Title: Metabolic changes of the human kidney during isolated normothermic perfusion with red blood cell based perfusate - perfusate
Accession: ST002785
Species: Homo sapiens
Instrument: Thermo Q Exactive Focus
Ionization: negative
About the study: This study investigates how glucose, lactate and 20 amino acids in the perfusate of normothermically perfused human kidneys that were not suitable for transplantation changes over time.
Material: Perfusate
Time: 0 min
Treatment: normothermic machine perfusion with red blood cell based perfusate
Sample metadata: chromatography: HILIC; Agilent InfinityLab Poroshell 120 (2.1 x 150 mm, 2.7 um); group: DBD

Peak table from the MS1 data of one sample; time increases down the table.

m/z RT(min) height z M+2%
174.893 16.94 1.3e5 - -
118.999 16.94 4.6e4 - -
161.072 16.95 3.2e4 - -
175.017 16.97 1.4e5 - -
196.903 16.97 7.2e4 - -
115.007 16.97 2.0e5 - -
159.077 16.97 2.9e4 - -
125.900 16.99 3.3e4 - -
78.958 17.01 1.5e5 - -
76.970 17.01 6.1e4 - -
175.019 17.01 1.4e5 - -
174.895 17.04 1.4e5 - -
119.000 17.04 5.4e4 - -
175.017 17.05 1.4e5 - -
119.069 17.05 5.6e4 - -
143.071 17.06 6.8e4 - -
78.958 17.08 1.4e5 - -
115.040 17.08 1.4e5 - -
201.025 17.08 3.0e4 - -
174.896 17.09 1.2e5 - -
88.040 17.09 5.6e4 - -
125.900 17.10 3.3e4 - -
105.019 17.12 1.4e5 - -
78.958 17.13 1.5e5 - -
174.893 17.14 1.4e5 - -
175.021 17.14 7.3e4 - -
119.000 17.14 5.4e4 - -
76.970 17.17 6.6e4 - -
119.069 17.19 5.5e4 - -
228.009 17.19 3.0e4 - -
76.970 17.20 6.5e4 - -
78.958 17.22 1.5e5 - -
124.040 17.23 8.3e4 - -
96.977 17.24 9.7e4 - -
118.999 17.24 5.0e4 - -
76.970 17.25 6.2e4 - -
125.900 17.25 3.9e4 - -
175.018 17.27 1.4e5 - -
175.020 17.29 1.1e5 - -
174.894 17.30 1.4e5 - -
119.000 17.30 4.9e4 - -
78.958 17.31 1.5e5 - -
175.017 17.33 1.4e5 - -
125.900 17.33 3.4e4 - -
122.025 17.33 3.9e4 - -
175.020 17.35 1.2e5 - -
119.070 17.35 4.5e4 - -
174.894 17.37 1.4e5 - -
119.000 17.37 5.2e4 - -
393.877 17.37 3.0e4 - -
234.975 17.37 9.9e4 - -
175.017 17.40 1.4e5 - -
78.958 17.40 1.3e5 - -
119.069 17.40 5.2e4 - -
78.958 17.45 1.4e5 - -
76.970 17.45 6.1e4 - -
125.900 17.46 2.9e4 - -
174.893 17.47 1.2e5 - -
118.999 17.47 4.9e4 - -
174.899 17.47 4.3e4 - -
172.088 17.48 2.9e4 - -
78.958 17.48 1.4e5 - -
119.000 17.51 5.5e4 - -
174.895 17.52 1.4e5 - -
76.970 17.54 6.7e4 - -
175.019 17.57 1.3e5 - -
76.970 17.57 6.7e4 - -
119.070 17.57 5.0e4 - -
174.891 17.57 4.0e4 - -
156.894 17.57 2.8e4 - -
119.000 17.59 5.0e4 - -
78.958 17.60 1.4e5 - -
175.017 17.60 1.1e5 - -
119.069 17.60 4.7e4 - -
118.999 17.60 4.2e4 - -
175.019 17.62 1.3e5 - -
131.071 17.62 5.5e4 - -
119.000 17.63 4.8e4 - -
360.958 17.63 8.0e4 - -
76.970 17.64 6.2e4 - -
174.907 17.65 2.8e4 - -
174.899 17.65 4.4e4 - -
119.070 17.66 5.0e4 - -
125.900 17.67 2.9e4 - -
175.019 17.68 1.2e5 - -
78.958 17.69 1.4e5 - -
119.000 17.69 4.8e4 - -
175.017 17.71 1.2e5 - -
119.069 17.71 4.9e4 - -
174.895 17.71 1.4e5 - -
78.958 17.73 1.3e5 - -
386.039 17.73 2.9e4 - -
175.020 17.73 1.2e5 - -
207.139 17.73 3.0e4 - -
119.001 17.74 5.0e4 - -
151.061 17.74 5.0e4 - -
125.900 17.76 3.2e4 - -
434.832 17.77 3.9e4 - -
175.018 17.77 1.4e5 - -
157.087 17.78 7.8e4 - -
78.958 17.80 1.4e5 - -
76.970 17.80 7.4e4 - -
119.069 17.81 5.6e4 - -
159.077 17.82 3.5e4 - -
118.999 17.82 5.3e4 - -
140.986 17.83 9.0e4 - -
174.893 17.83 1.4e5 - -
236.971 17.84 4.0e4 - -
119.000 17.87 5.4e4 - -
174.894 17.89 1.3e5 - -
76.970 17.89 6.3e4 - -
118.999 17.89 4.9e4 - -
342.947 17.90 4.8e4 - -
76.970 17.94 6.0e4 - -
119.071 17.94 4.0e4 - -
175.005 17.97 3.5e4 - -
78.958 17.97 1.4e5 - -
125.900 17.98 3.1e4 - -
175.018 18.01 1.3e5 - -
256.871 18.01 7.0e4 - -
125.900 18.01 3.3e4 - -
115.007 18.03 2.0e5 - -
276.887 18.03 5.7e4 - -
174.895 18.05 1.3e5 - -
175.021 18.05 6.8e4 - -
387.997 18.05 3.1e4 - -
129.056 18.07 2.2e5 - -
174.893 18.08 1.2e5 - -
78.958 18.10 1.4e5 - -
174.895 18.12 1.3e5 - -
125.900 18.14 3.1e4 - -
175.020 18.15 1.1e5 - -
130.060 18.16 2.9e4 - -
159.077 18.16 3.0e4 - -
135.045 18.19 4.1e4 - -
119.001 18.20 5.5e4 - -
76.970 18.21 6.9e4 - -
125.900 18.22 3.0e4 - -
103.040 18.23 1.7e5 - -
119.069 18.24 5.6e4 - -
76.970 18.24 7.0e4 - -
115.007 18.27 1.9e5 - -
276.879 18.27 8.9e4 - -
79.956 18.28 2.9e4 - -
174.899 18.29 3.9e4 - -
76.970 18.31 6.9e4 - -
175.020 18.32 9.3e4 - -
111.000 18.32 5.7e4 - -
125.900 18.32 3.5e4 - -
174.895 18.33 1.1e5 - -
119.001 18.33 5.4e4 - -
125.900 18.36 3.1e4 - -
78.958 18.37 1.4e5 - -
119.070 18.38 4.9e4 - -
228.009 18.38 3.0e4 - -
229.001 18.40 8.3e4 - -
131.071 18.43 4.9e4 - -
78.958 18.44 1.1e5 - -
92.034 18.45 2.6e5 - -
125.900 18.47 3.6e4 - -
175.018 18.48 1.0e5 - -
76.970 18.48 7.1e4 - -
78.958 18.49 1.1e5 - -
335.848 18.49 4.8e4 - -
412.826 18.51 4.6e4 - -
180.900 18.52 1.0e5 - -
188.059 18.52 3.0e4 - -
76.970 18.54 7.2e4 - -
245.015 18.55 1.2e5 - -
384.903 18.55 2.8e4 - -
175.020 18.56 8.5e4 - -
122.025 18.57 3.2e4 - -
228.004 18.58 1.0e5 - -
78.959 18.58 9.1e4 - -
76.970 18.60 7.5e4 - -
148.973 18.60 3.8e4 - -
156.012 18.62 6.5e4 - -
228.009 18.62 2.9e4 - -
334.848 18.62 2.3e5 - -
266.908 18.62 3.8e4 - -
196.895 18.63 9.2e4 - -
174.893 18.63 8.6e4 - -
118.999 18.63 5.5e4 - -
130.060 18.63 3.0e4 - -
138.019 18.64 7.5e4 - -
332.084 18.65 1.4e5 - -
324.937 18.66 6.2e4 - -
372.867 18.66 5.0e4 - -
372.970 18.66 3.4e4 - -
125.900 18.67 3.1e4 - -
76.970 18.68 7.9e4 - -
156.005 18.69 1.9e5 - -
430.836 18.69 7.4e4 - -
353.859 18.69 6.2e4 - -
119.001 18.71 5.3e4 - -
408.888 18.73 1.0e5 - -
314.897 18.74 3.8e4 - -
256.939 18.74 3.0e4 - -
306.926 18.75 3.7e4 - -
293.997 18.75 3.1e4 - -
